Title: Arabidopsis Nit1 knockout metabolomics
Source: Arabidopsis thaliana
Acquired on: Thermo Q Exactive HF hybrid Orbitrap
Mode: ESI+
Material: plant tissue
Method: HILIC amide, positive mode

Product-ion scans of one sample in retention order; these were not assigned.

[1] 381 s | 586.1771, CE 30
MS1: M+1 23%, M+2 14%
x = { 196.0640, 391.1201 };
int = { 100, 6 };

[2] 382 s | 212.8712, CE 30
x = { 66.9406, 70.0651, 71.0556, 160.9892, 196.0638 };
int = { 3, 5, 4, 4, 100 };

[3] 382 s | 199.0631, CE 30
x = { 100.0760, 101.0791, 115.0948, 155.0368, 199.0629 };
int = { 2, 6, 3, 1, 100 };

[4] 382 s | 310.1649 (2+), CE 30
x = { 58.0654, 59.0732, 92.5521, 114.5652, 126.0676, 144.1019, 170.0573, 175.0389, 185.1410, 207.0652, 225.0758, 229.1311, 251.0914, 252.0950, 280.1218, 310.1648, 332.1254, 333.1288 };
int = { 5, 13, 5, 13, 12, 7, 4, 3, 3, 4, 2, 5, 100, 9, 2, 84, 40, 4 };

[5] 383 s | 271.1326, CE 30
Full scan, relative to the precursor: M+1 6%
x = { 58.0654, 76.0758, 196.0640, 271.1323 };
int = { 22, 91, 100, 2 };

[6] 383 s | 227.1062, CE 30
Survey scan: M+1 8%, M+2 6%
x = { 196.0640 };
int = { 100 };

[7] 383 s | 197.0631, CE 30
x = { 100.0758, 101.0791, 108.0114, 115.0950, 152.0378, 153.0417, 197.0668 };
int = { 2, 5, 1, 2, 1, 1, 100 };

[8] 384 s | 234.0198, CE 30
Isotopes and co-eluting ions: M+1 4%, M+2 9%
x = { 170.0998, 215.0222, 234.0199 };
int = { 1, 3, 100 };

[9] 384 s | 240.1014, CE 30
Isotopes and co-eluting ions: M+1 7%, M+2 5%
x = { 85.0282, 196.0432, 196.0639, 240.1022 };
int = { 3, 3, 100, 33 };

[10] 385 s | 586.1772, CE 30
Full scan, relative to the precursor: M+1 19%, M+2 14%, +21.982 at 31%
x = { 196.0639, 212.8945, 391.1204 };
int = { 100, 3, 6 };

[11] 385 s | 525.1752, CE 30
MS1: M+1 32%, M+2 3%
x = { 150.0550, 168.0656, 330.1185 };
int = { 86, 100, 7 };

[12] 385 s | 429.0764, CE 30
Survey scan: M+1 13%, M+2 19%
x = { 234.0198 };
int = { 100 };
